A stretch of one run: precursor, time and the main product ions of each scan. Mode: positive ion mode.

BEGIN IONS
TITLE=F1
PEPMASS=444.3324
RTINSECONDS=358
85.0271 7
121.1016 3
130.0490 3
135.1158 3
145.0980 4
165.0919 9
172.1185 3
177.1271 3
197.0873 5
301.2383 8
302.2419 4
339.2451 5
340.2517 4
393.2857 3
427.2806 3
429.2901 3
442.3456 8
444.3334 100
END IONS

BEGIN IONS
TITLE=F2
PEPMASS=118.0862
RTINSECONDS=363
76.9312 10
118.0861 100
END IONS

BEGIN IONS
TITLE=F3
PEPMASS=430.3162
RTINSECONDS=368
81.0702 11
85.0281 15
86.0960 12
120.0789 7
129.0705 7
130.0472 8
137.1325 9
146.0263 8
164.0381 10
223.2012 7
259.1983 9
279.2292 16
293.2208 6
392.2437 8
413.3038 11
428.2846 15
428.3273 9
430.3194 100
END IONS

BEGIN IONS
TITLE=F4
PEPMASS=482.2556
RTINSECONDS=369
130.0513 18
162.0221 34
163.1075 16
177.1243 18
180.0312 45
207.1367 18
279.2413 28
285.0775 33
303.2317 41
418.2582 19
464.2777 50
466.2891 18
467.3157 23
479.2611 21
480.2387 100
480.3091 28
480.3476 36
482.2491 40
END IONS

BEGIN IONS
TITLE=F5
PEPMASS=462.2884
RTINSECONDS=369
130.0514 68
131.0563 35
159.1178 25
161.1344 28
174.1373 26
184.0721 54
195.1353 27
277.2076 25
279.2333 33
295.2428 22
323.2628 36
341.2722 24
396.2889 23
442.2665 39
443.2646 31
459.2937 25
460.2683 32
462.2882 100
END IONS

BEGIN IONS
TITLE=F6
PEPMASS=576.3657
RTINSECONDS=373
133.1013 6
147.0820 5
149.0970 5
172.1079 6
175.1195 5
209.1317 6
211.1473 6
218.1158 5
235.1381 5
304.1569 5
383.3296 6
403.3546 5
512.3525 5
558.3408 7
559.3596 7
560.3359 6
573.3357 12
576.3651 100
END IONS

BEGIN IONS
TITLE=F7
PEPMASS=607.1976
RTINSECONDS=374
165.0228 36
177.0201 38
178.1297 23
213.0918 44
255.0668 43
259.0515 27
271.0637 26
301.0720 47
313.0728 30
365.1104 27
395.1114 46
407.1112 91
471.1512 27
501.1589 56
513.1483 23
587.3553 24
605.3781 42
607.1942 100
END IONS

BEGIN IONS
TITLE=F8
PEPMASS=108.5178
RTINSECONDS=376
87.0028 100
88.0042 42
90.9430 39
96.0070 98
98.0096 84
END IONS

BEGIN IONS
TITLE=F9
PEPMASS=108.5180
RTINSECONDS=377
87.0029 100
90.9488 16
91.9620 19
95.0120 23
96.0071 45
105.0145 47
END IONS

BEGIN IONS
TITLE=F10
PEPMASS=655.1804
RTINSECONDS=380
105.0338 9
133.0250 5
159.1187 5
165.0908 5
179.0310 8
185.1314 5
241.0881 5
257.0791 6
393.0990 26
459.3935 5
528.3318 6
611.1891 10
636.3658 7
637.3558 5
652.4160 6
653.3706 8
653.4694 7
655.1783 100
END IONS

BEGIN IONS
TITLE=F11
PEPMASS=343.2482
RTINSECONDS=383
85.0280 24
103.0549 13
105.0282 10
111.1166 22
121.0654 9
125.0240 10
144.1017 15
162.0493 13
163.0727 9
187.1373 14
213.1259 12
253.8170 9
285.0992 11
285.2005 15
290.1812 12
325.2203 15
337.1840 14
343.2452 100
END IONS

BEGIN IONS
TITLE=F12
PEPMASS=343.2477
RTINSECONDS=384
85.0288 100
86.0914 42
109.1078 53
114.0429 58
124.0429 44
139.1112 60
181.0175 45
183.1144 44
199.1482 45
213.0886 44
227.1457 48
250.0913 48
268.1033 43
287.2267 70
295.1830 45
326.1167 66
330.6924 51
341.2408 53
END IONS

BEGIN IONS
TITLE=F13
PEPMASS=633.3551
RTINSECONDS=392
121.1007 6
126.0203 8
130.0484 8
145.1040 10
173.1310 13
175.1489 7
197.1347 7
201.1680 6
215.0673 7
330.1743 14
381.2722 6
409.3416 8
437.3396 16
536.2435 9
630.3392 7
631.3435 10
631.3844 14
633.3519 100
END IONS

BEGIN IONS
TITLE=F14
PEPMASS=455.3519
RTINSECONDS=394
95.0866 28
126.0221 27
133.1009 34
147.1210 43
149.1371 28
163.1500 31
185.1326 34
187.1496 30
201.1662 49
203.1765 39
261.2222 33
353.2527 27
409.3417 40
421.3308 29
437.3474 30
438.3370 35
453.2432 59
455.3522 100
END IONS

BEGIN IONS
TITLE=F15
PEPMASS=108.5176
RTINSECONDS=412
79.8977 34
87.0040 100
92.0546 23
96.0074 33
END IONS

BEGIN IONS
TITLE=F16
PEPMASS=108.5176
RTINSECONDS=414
87.0035 41
94.0202 22
96.0108 100
98.0080 39
105.0148 39
END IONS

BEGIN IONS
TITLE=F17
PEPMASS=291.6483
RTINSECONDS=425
86.0980 18
98.9815 14
104.1094 13
124.9995 30
142.9945 12
149.0115 12
154.9430 14
162.9487 24
171.0279 14
172.9586 14
175.1481 15
181.0254 14
184.0735 77
240.1002 100
241.1006 14
260.1012 12
277.2735 14
283.1430 18
END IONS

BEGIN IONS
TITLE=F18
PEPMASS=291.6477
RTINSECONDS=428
91.0531 28
104.1059 40
112.0870 29
124.9762 28
125.0012 45
136.9319 45
141.0881 25
144.9372 26
171.0268 24
184.0720 55
192.9596 25
205.0683 28
216.9783 35
240.0986 100
241.0986 28
246.9908 35
249.1258 30
281.1187 29
END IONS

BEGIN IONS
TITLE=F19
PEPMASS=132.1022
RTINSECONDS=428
86.0969 45
87.1004 12
88.0149 11
114.9692 12
132.1037 100
END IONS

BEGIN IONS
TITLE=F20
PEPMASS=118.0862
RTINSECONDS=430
111.0265 14
118.0851 100
END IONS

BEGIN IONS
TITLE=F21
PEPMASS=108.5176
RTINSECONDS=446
87.0036 100
96.0094 97
99.0145 19
END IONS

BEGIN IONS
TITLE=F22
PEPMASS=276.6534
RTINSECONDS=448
81.0681 25
95.0858 41
97.0973 34
113.0595 24
123.1187 30
137.1309 24
149.1349 30
164.9965 24
180.9586 27
184.0739 100
237.0712 26
240.0999 27
243.2154 29
249.9988 24
252.1461 26
261.2189 25
274.0111 25
274.8129 45
END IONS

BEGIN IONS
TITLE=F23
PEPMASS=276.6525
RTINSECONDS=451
81.0680 61
93.0654 36
95.0842 98
119.0852 37
121.1026 88
137.1330 100
149.0701 49
151.1494 45
158.9965 36
167.0465 60
173.1303 41
191.1443 43
207.1396 40
209.1552 75
211.9577 36
228.9695 48
254.1293 42
256.0173 41
END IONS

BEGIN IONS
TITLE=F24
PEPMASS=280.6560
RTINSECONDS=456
81.0694 33
85.0656 45
95.0854 90
97.1020 35
109.1015 75
118.9215 40
123.1146 46
124.9988 70
135.1148 38
147.1151 57
149.1353 57
163.1474 39
184.0755 54
190.9662 40
209.1416 37
216.9812 42
240.1027 100
263.2383 48
END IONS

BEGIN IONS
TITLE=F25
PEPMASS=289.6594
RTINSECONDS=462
81.0691 23
104.1072 19
115.0786 26
124.9955 22
146.9270 20
184.0754 38
196.9277 39
199.9398 24
203.1542 23
240.0978 100
241.0986 35
255.9731 24
256.0114 23
268.1071 19
269.9723 21
270.9608 19
271.9832 27
278.0360 18
END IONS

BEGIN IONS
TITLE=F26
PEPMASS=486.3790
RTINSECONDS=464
85.0268 4
145.1023 3
184.0726 4
247.0606 3
313.2737 100
314.2766 25
315.2536 13
381.2631 5
449.2631 9
483.3611 14
484.2614 4
484.3646 9
486.3770 80
END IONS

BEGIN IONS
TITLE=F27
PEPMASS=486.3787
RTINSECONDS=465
83.0866 3
85.0282 8
123.1184 3
144.1023 3
184.0767 3
201.0544 3
313.2743 70
314.2780 16
315.2537 5
316.2539 3
359.2635 3
381.2691 3
449.2645 8
467.2784 4
483.3221 4
483.3618 9
484.3707 4
486.3792 100
END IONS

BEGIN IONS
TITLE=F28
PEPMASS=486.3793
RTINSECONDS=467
85.0269 7
104.1079 4
122.0269 4
127.0143 4
155.0123 7
173.0203 4
184.0738 4
277.2170 6
313.2740 87
314.2760 19
315.2529 10
316.2618 5
323.2606 7
353.2669 5
359.2595 4
483.3637 5
484.3619 6
486.3776 100
END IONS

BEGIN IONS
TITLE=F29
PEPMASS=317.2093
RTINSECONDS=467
106.0515 9
126.0246 8
179.0092 6
211.0954 6
213.0567 7
215.9613 6
226.1323 6
236.1172 8
240.0976 7
255.2161 8
271.2064 6
281.2514 6
282.9929 9
283.2014 7
293.8939 8
296.1523 6
300.3005 7
317.2090 100
END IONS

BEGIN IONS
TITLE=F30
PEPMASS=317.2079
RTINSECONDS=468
84.0822 6
125.9635 5
143.0871 9
161.1358 5
173.0090 7
184.0774 6
184.2079 5
189.1406 5
233.1068 5
239.1857 8
246.1482 5
252.1957 6
253.0321 7
273.2162 5
299.1980 8
300.2895 5
306.7032 6
317.2078 100
END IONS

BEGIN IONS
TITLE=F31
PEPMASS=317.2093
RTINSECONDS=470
81.0710 5
83.0845 5
134.1048 5
155.0708 5
165.0743 6
167.1396 5
183.1180 5
184.0713 5
192.9030 5
205.1319 7
221.1199 6
230.0961 7
255.1241 5
270.2795 5
271.2053 5
300.2501 5
307.1586 5
317.2093 100
END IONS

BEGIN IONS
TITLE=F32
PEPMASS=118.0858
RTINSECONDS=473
94.9440 10
95.9433 9
103.9545 7
108.0188 8
118.0881 100
END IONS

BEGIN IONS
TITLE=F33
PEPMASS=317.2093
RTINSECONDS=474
86.0972 9
98.9760 8
99.0811 10
105.0616 9
110.0725 10
126.0245 8
136.0130 9
141.1064 8
182.1176 11
184.1960 14
187.1084 9
222.9452 9
245.2183 8
256.0982 9
279.2230 9
282.0092 12
315.1921 14
317.2066 100
END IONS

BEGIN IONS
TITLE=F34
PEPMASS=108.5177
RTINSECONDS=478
87.0054 8
97.5141 7
98.4747 10
98.5130 100
98.5923 6
105.8972 6
108.5152 9
END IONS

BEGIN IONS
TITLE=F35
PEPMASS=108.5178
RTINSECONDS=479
86.0063 38
87.0052 100
96.0121 65
97.0420 20
99.0142 43
END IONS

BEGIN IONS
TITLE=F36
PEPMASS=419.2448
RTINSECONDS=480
119.0854 16
147.1145 14
175.1495 26
189.1586 17
197.0797 79
203.1828 17
219.1012 14
223.1689 23
231.0998 16
237.1158 14
276.1432 14
289.2162 14
383.3052 14
399.3265 100
400.3254 66
401.2300 25
417.3082 16
419.2482 54
END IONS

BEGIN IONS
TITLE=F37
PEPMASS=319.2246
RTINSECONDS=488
84.0806 14
85.0281 9
87.0963 14
128.0606 10
161.0982 14
171.1163 12
231.9299 14
234.0721 11
255.0808 9
267.2093 11
279.2196 11
284.2878 9
285.2299 15
302.2104 10
303.2258 9
306.1766 9
317.2162 43
319.2227 100
END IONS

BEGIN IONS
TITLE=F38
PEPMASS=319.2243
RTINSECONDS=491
95.0812 8
132.1090 10
136.9301 8
165.0899 9
187.0287 7
199.9875 7
220.2061 9
229.0788 8
239.1874 11
251.9567 10
259.1387 10
264.9589 7
274.0781 9
297.1838 9
300.2904 8
305.2418 8
317.2079 24
319.2215 100
END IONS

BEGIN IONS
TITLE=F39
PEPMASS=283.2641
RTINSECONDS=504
81.0753 51
83.0820 48
95.0852 100
99.0811 49
109.1012 59
123.1139 74
125.1318 43
138.9407 61
149.1351 64
184.0757 81
209.1914 54
223.1164 54
241.1408 45
241.2105 46
246.9977 51
253.2775 51
263.1200 64
266.2513 94
END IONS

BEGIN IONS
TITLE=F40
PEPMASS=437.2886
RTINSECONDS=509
83.0485 6
86.0982 6
147.0774 6
150.1433 6
175.1444 8
184.0775 9
189.1653 12
213.1655 5
215.1902 6
217.2046 6
311.2544 6
337.2252 7
402.3100 5
403.3557 6
419.2539 5
419.3087 7
434.7858 7
437.2878 100
END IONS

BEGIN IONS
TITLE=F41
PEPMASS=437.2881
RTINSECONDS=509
87.0423 7
107.0870 6
121.0985 6
135.0850 7
149.0651 9
159.1174 10
163.1446 6
187.1438 7
195.1362 8
205.1745 5
215.1357 5
217.1979 7
285.2030 5
403.3430 7
417.3001 11
419.3168 7
435.3159 7
437.2885 100
END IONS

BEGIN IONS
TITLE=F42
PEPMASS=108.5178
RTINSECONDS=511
86.9939 10
87.0029 13
97.0082 8
97.5185 9
98.5116 100
END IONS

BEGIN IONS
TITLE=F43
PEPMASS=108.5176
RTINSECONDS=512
86.5068 10
87.0036 31
89.5076 7
96.0098 7
97.0316 8
98.5149 100
100.2371 4
108.5166 8
END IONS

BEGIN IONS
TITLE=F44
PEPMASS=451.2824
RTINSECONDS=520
81.0705 13
85.0282 31
93.0717 15
127.0143 18
155.0085 39
181.1607 12
183.0447 44
189.1643 15
205.1720 13
277.2099 12
303.2285 15
315.2275 15
315.2909 13
325.2717 100
326.2729 37
346.2321 12
433.2689 79
449.3514 22
END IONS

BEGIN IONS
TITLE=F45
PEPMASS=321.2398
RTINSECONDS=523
131.0827 10
135.1190 9
173.0700 9
189.0224 7
189.1665 8
207.1756 14
217.1393 12
249.9585 20
250.2078 14
257.0853 9
263.1964 10
276.1981 11
284.9995 8
300.6815 12
302.2118 11
304.1931 9
319.2294 34
321.2394 100
END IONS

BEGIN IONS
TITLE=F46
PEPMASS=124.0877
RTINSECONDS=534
123.0574 20
123.0922 24
124.0380 36
124.0860 100
END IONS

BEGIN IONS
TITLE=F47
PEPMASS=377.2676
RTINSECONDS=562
121.1038 16
122.1048 7
123.0479 8
123.1176 8
155.0084 8
173.0232 10
185.1330 11
189.0054 8
233.1557 14
237.0987 9
242.0368 11
245.2283 8
273.1684 8
292.1880 8
346.1679 8
356.1795 8
375.2643 16
377.2639 100
END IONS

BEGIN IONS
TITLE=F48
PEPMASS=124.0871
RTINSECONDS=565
84.9600 9
124.0871 100
END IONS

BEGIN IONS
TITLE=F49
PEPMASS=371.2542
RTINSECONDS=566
85.1001 10
106.0386 11
121.1046 10
126.0229 8
131.0881 10
147.1151 8
149.0140 17
173.1376 11
217.2092 10
240.0139 7
240.2707 12
243.2068 8
245.2280 7
285.0088 8
351.2941 13
369.2088 9
369.3512 8
371.2519 100
END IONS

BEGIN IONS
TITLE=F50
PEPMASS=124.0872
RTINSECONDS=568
123.0599 5
123.5997 13
124.0371 43
124.0861 100
124.2727 6
END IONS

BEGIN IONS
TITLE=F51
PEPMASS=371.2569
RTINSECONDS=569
81.0690 7
106.0694 8
154.1280 9
155.0885 5
206.1173 6
216.1333 5
230.1076 7
240.2771 10
257.1247 7
285.2130 6
287.1353 5
295.1172 5
309.1923 8
325.2919 5
350.2697 7
369.1939 7
369.2371 7
371.2593 100
END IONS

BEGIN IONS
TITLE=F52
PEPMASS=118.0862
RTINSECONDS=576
90.5687 13
118.0859 100
END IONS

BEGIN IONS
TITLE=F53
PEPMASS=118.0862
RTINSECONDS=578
117.0788 12
118.0852 100
118.1216 5
END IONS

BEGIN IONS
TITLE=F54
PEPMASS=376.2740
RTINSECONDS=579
84.0950 35
95.0835 40
112.0278 37
120.0795 19
121.0268 18
131.0014 21
149.0989 28
149.1354 27
206.1301 18
223.0408 44
241.0661 29
244.1546 30
265.2323 19
321.2267 25
339.2167 32
359.1700 21
374.1014 27
376.2740 100
END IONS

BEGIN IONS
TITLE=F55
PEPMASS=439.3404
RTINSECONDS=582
132.1043 3
135.1160 5
137.1336 2
147.1176 2
161.1379 2
165.1133 3
175.1144 3
177.1604 4
183.0431 5
202.0418 3
203.1815 7
305.2404 3
313.2739 2
327.2703 4
421.2964 3
437.2559 3
437.3369 4
439.3389 100
END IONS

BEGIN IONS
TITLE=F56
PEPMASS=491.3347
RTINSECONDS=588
81.0697 10
133.1014 13
137.1341 12
169.0533 13
173.1358 9
223.1690 15
279.2305 100
280.2369 32
357.2714 10
439.3543 9
471.3445 9
473.3091 13
473.3523 13
475.3411 11
488.3029 9
488.3533 18
489.3540 50
491.3407 49
END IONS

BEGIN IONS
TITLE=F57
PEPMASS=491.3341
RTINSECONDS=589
81.0696 27
123.1151 41
129.0609 13
135.1158 24
153.0947 13
215.1406 14
239.1266 17
241.1598 14
274.1756 14
277.2195 13
279.2310 100
280.2343 48
295.1893 25
365.3002 13
473.3607 26
488.3469 30
489.3505 49
491.3386 50
END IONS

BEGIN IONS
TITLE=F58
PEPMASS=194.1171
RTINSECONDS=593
135.0441 31
152.1430 5
159.0322 8
165.1198 7
168.0783 8
172.9320 7
172.9707 6
194.1198 100
END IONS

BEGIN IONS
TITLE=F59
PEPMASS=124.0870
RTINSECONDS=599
105.0327 6
124.0875 100
END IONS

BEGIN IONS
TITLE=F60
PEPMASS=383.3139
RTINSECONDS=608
97.0979 4
109.0989 4
118.0925 7
127.1117 4
131.0870 5
135.0820 5
147.1206 4
183.1470 4
184.1274 5
196.1199 4
237.1365 4
291.2679 4
356.1418 4
363.3306 4
365.0948 5
365.1507 4
381.2407 4
383.3127 100
END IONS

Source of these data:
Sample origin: Mus musculus
MS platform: maXis
This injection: strain: C57Bl/6; time: 11 months; treatment: high-fat diet; health: NASH, obesity, HCC, no IgA, ABX; extract: ethanol-water (9:1); genotype: Iga knockout; antibiotics: ampicillin, vancomycin, neomycin, metronidazole; material: feces; method: reverse phase C18, ESI positive, maXis Impact HD
Data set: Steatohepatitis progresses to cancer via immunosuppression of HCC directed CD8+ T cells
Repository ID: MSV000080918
